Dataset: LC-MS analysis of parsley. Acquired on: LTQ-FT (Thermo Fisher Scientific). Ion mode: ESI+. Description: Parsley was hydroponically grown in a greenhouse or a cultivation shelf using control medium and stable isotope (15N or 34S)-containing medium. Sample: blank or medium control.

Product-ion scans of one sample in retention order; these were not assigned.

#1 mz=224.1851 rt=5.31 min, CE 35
over 50%: 182.8568 / 207.0147. 10 to 50%: 208.0540. up to 10%: 182.1629.

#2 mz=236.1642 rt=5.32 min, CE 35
over 50%: 165.9935. up to 10%: 151.0977.

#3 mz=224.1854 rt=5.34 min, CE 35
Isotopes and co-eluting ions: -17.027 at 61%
over 50%: 182.9158 / 207.1341. 10 to 50%: 208.2447. up to 10%: 200.8930.

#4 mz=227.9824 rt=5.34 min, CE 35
over 50%: 186.8898. up to 10%: 191.1808 / 209.0742.

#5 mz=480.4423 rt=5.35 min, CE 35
over 50%: 439.0691 / 462.8911. 10 to 50%: 182.0058 / 461.7211 / 464.8339 / 465.7014. up to 10%: 388.7479 / 422.2192.

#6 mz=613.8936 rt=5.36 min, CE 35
over 50%: 359.1403 / 570.8328 / 596.0860 / 597.4785. 10 to 50%: 269.0423 / 357.1184 / 542.0150 / 549.9373 / 562.8848.

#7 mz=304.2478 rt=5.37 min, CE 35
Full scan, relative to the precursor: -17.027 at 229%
over 50%: 262.7826. 10 to 50%: 263.8263 / 286.2227 / 286.8759. up to 10%: 258.9879.

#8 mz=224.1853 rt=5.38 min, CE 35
over 50%: 182.8959 / 207.0934. 10 to 50%: 208.0503.

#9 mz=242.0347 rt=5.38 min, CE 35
over 50%: 200.8284. 10 to 50%: 120.9713 / 123.0074 / 185.2177 / 205.1762 / 223.2397 / 224.0252. up to 10%: 80.8734 / 106.9431 / 110.9835 / 135.0785 / 141.1867 / 163.1625 / 167.1297 / 198.0972 / 199.2169 / 206.2450.

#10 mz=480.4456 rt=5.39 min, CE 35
over 50%: 237.9886 / 433.8220 / 438.8693 / 461.8159 / 463.0966. 10 to 50%: 319.0914 / 350.0200 / 373.1748 / 379.3802 / 395.9148 / 421.1247 / 437.7768 / 455.5473 / 463.7965.

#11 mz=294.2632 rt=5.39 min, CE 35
over 50%: 249.0790. up to 10%: 252.7680 / 275.9866.

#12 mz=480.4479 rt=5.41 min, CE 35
over 50%: 367.1157 / 456.4170 / 462.0534 / 462.9109. 10 to 50%: 306.1057 / 367.9412 / 407.8691 / 433.1478 / 438.1414 / 439.8193 / 442.9324 / 464.0257 / 464.8938.

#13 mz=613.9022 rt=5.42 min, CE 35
over 50%: 356.0515 / 358.2448 / 554.7758. 10 to 50%: 283.2409 / 288.2399 / 305.2959 / 357.1635 / 359.0118 / 493.0628 / 596.9169.

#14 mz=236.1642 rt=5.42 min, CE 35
over 50%: 165.9840. up to 10%: 151.0821.

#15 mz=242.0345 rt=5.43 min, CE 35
over 50%: 200.8229. 10 to 50%: 109.0622 / 135.0708 / 205.0191 / 223.1435 / 224.0787. up to 10%: 80.9014 / 83.1128 / 95.0077 / 121.0347 / 122.8930 / 149.1135 / 156.9830 / 195.0998 / 196.1973 / 199.0911 / 200.0216 / 206.1451.

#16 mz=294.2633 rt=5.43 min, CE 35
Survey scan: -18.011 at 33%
over 50%: 249.1053. up to 10%: 252.9702 / 276.1096.

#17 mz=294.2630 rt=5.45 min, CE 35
over 50%: 248.9987. up to 10%: 252.9302.

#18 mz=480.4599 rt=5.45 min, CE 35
over 50%: 356.2805 / 435.0249 / 463.3823. 10 to 50%: 381.2870 / 436.1331 / 436.8606 / 439.2642 / 452.1208 / 461.9170 / 468.0891. up to 10%: 420.8238 / 444.1756.

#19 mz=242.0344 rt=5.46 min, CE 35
over 50%: 200.9636. 10 to 50%: 109.0677 / 135.0995 / 205.2049 / 223.1355 / 224.1428. up to 10%: 80.9630 / 123.0321 / 138.0660 / 139.0692 / 148.9919 / 177.1121 / 184.9739 / 197.0334 / 199.9559 / 206.1653 / 213.1040 / 214.1008.

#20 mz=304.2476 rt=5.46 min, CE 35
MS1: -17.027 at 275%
over 50%: 262.7722. 10 to 50%: 286.1258 / 286.9000. up to 10%: 263.7988 / 280.9631.

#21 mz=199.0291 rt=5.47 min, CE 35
over 50%: 68.9981 / 80.9931 / 82.8756 / 96.9544 / 107.0127 / 111.0791 / 120.9314 / 157.9499. 10 to 50%: 67.0207 / 71.0316 / 71.9969 / 78.8752 / 92.9308 / 95.0722 / 99.9785 / 109.0310 / 114.0471 / 125.0780 / 128.1039 / 163.1136 / 180.1869 / 181.0760.

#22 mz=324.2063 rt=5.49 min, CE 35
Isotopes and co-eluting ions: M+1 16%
over 50%: 268.1068.

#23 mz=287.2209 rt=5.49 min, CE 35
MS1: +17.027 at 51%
over 50%: 245.8961 / 269.3008. 10 to 50%: 105.1404 / 110.9218 / 133.1551 / 135.0853 / 149.0174 / 163.0908 / 174.8731 / 176.9881 / 187.1179 / 188.9697 / 199.0810 / 203.1557 / 222.9820 / 224.9022 / 227.1274 / 229.1326 / 241.0681 / 243.3018 / 251.0374 / 259.0733.

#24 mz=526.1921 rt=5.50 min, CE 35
over 50%: 304.2224 / 479.8088 / 484.2906 / 508.1263. 10 to 50%: 175.2244 / 270.1678 / 367.8854 / 382.0444 / 428.2073 / 473.4042 / 483.0602.

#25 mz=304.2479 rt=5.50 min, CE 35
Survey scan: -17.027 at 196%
over 50%: 262.9287 / 286.2829. 10 to 50%: 264.0016 / 280.7840 / 287.0934 / 292.0847. up to 10%: 198.8172 / 258.0125.

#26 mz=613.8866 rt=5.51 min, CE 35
over 50%: 359.2258 / 515.2399 / 555.1794 / 595.6951. 10 to 50%: 268.8641 / 284.0268 / 357.2193 / 572.7898 / 597.2801.

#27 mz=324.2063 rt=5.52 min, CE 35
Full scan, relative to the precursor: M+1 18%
over 50%: 268.1283.

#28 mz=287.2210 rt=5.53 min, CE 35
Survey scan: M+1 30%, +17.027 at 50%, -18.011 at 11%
over 50%: 269.0790. 10 to 50%: 149.1410 / 174.8325 / 187.0678 / 199.1135 / 223.0635 / 225.1263 / 227.0585 / 241.0109 / 245.2159 / 246.0029 / 246.9168 / 259.2906 / 269.9597. up to 10%: 162.9949 / 171.0788 / 176.9695 / 182.8157 / 189.0277 / 229.1711 / 231.1331 / 251.1586.

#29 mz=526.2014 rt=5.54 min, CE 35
over 50%: 446.9279 / 506.8969. 10 to 50%: 192.1675 / 409.1540 / 467.1805 / 477.7980 / 483.7827 / 485.0070 / 502.4884 / 507.9092. up to 10%: 429.1131.

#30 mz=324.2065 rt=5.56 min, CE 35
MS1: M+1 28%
over 50%: 268.1283.

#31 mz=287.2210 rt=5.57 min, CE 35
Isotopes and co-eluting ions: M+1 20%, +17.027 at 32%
over 50%: 269.3372. 10 to 50%: 111.0994 / 125.0432 / 145.0627 / 148.9988 / 162.9406 / 175.0286 / 176.0550 / 186.8711 / 189.0077 / 199.0486 / 206.8352 / 222.9277 / 225.0860 / 227.2689 / 241.2028 / 245.2891 / 246.0162 / 255.2217 / 271.3264 / 274.9725. up to 10%: 120.9463.

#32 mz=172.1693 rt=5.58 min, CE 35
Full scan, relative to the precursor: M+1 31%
over 50%: 88.9126 / 115.9096 / 153.9819. 10 to 50%: 71.9395 / 88.0057 / 89.9614 / 120.9183 / 136.0187 / 148.9030 / 154.9728. up to 10%: 59.9656 / 128.0525.

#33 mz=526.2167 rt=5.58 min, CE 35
over 50%: 467.7928 / 483.0392 / 484.9216 / 498.9778 / 502.0327 / 514.4886. 10 to 50%: 265.0092 / 413.8701 / 480.7114 / 505.7586 / 507.8705 / 510.1475.

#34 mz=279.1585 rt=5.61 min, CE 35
over 50%: 204.8545. 10 to 50%: 149.0007. up to 10%: 166.9443 / 261.2794.

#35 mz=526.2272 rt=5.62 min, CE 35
over 50%: 508.4595. 10 to 50%: 284.1987 / 467.0042 / 479.5840 / 489.9131 / 509.8857.

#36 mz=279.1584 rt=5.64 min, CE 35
over 50%: 204.8115. 10 to 50%: 149.0026. up to 10%: 166.9881 / 261.2509.

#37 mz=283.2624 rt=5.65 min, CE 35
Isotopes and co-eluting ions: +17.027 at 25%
over 50%: 247.2086 / 265.2814. 10 to 50%: 108.9922 / 135.0612 / 148.9857 / 241.1325. up to 10%: 80.9944 / 95.0319 / 121.0887 / 123.0792 / 137.0695 / 163.1995 / 185.1385 / 190.9962 / 241.8903 / 267.1398.

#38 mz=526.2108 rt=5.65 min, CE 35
over 50%: 335.3032 / 484.5516. 10 to 50%: 393.9263 / 396.2092 / 412.2001 / 442.9955 / 464.1516 / 466.8936 / 509.4724.

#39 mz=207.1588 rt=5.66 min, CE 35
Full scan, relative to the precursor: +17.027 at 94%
over 50%: 150.9838. 10 to 50%: 88.9236 / 133.0377 / 145.1069 / 189.1189. up to 10%: 160.8883.

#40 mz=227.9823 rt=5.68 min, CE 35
over 50%: 186.9141.

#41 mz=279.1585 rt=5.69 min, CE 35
over 50%: 204.8180. 10 to 50%: 148.9939. up to 10%: 167.0113 / 261.2593.

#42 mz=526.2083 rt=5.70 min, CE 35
over 50%: 314.0933 / 374.0030 / 405.8773 / 411.7528 / 479.9507 / 508.2234. 10 to 50%: 330.0190 / 386.2433 / 440.0031 / 445.8502 / 451.3926 / 509.3839 / 517.0170.

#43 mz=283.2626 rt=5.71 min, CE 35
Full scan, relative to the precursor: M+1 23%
over 50%: 265.1844. 10 to 50%: 94.9627 / 109.0703 / 135.1143 / 241.1136. up to 10%: 121.0615 / 123.0726 / 137.1385 / 149.1258 / 151.1756 / 155.0459 / 165.1326 / 168.9244 / 170.9647 / 191.1093 / 227.0784 / 267.0421.

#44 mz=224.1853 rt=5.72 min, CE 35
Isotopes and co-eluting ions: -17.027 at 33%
over 50%: 182.8352 / 207.0468. 10 to 50%: 207.9400. up to 10%: 200.8842.

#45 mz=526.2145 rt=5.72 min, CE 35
over 50%: 482.1077 / 508.3250. 10 to 50%: 302.1432 / 349.0923 / 390.9261 / 428.3528 / 446.5487 / 482.7885 / 498.4135 / 509.1581.

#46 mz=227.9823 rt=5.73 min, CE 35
over 50%: 186.9196. up to 10%: 209.1562 / 210.0953.

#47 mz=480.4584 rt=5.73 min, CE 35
over 50%: 461.3385 / 462.2130 / 471.3766. 10 to 50%: 329.0170 / 378.3410 / 406.3236 / 408.0509 / 417.0471 / 434.4760 / 435.4918 / 438.9256 / 448.9741 / 478.8100.

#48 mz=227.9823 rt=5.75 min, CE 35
over 50%: 186.9292. up to 10%: 209.1035 / 210.1426.

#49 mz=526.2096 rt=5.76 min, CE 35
over 50%: 467.3351 / 507.9258. 10 to 50%: 327.8922 / 395.9562 / 481.9729 / 482.8542 / 484.1804.

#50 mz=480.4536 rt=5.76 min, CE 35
over 50%: 462.9036. 10 to 50%: 306.0583 / 367.8038 / 400.9049 / 405.4657 / 421.7679 / 433.7244 / 455.1924 / 476.1621.

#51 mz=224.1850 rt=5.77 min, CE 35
over 50%: 182.8349 / 207.0056. up to 10%: 208.0232.

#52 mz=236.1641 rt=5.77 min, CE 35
over 50%: 166.0671. up to 10%: 151.0830.

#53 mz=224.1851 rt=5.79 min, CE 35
over 50%: 182.8929 / 207.0870. 10 to 50%: 208.0000. up to 10%: 177.9579.

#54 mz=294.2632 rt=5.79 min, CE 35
over 50%: 249.0058. up to 10%: 252.8883.

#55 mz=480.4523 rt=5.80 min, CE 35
over 50%: 380.1258 / 420.2305 / 434.0349 / 434.9795 / 435.8388 / 438.9746 / 444.1712 / 465.0194 / 471.0081. 10 to 50%: 267.1232 / 401.6573 / 421.0860 / 461.7032.

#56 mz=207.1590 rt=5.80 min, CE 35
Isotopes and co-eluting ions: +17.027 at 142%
over 50%: 133.0216 / 151.0634. 10 to 50%: 88.9954 / 145.0300. up to 10%: 189.0412.

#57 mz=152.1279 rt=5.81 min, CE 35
over 50%: 134.9710. 10 to 50%: 107.8489 / 133.8609. up to 10%: 110.1001 / 123.8762.

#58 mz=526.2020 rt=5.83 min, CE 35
over 50%: 280.2836 / 428.1936 / 479.9995 / 507.9660 / 509.0682. 10 to 50%: 462.7667 / 467.7704 / 473.2346 / 480.9619 / 483.1199 / 484.7432. up to 10%: 341.1298.

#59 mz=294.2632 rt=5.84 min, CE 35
over 50%: 248.9757. up to 10%: 252.8253.

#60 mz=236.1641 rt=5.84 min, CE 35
over 50%: 166.0005. up to 10%: 151.0680.
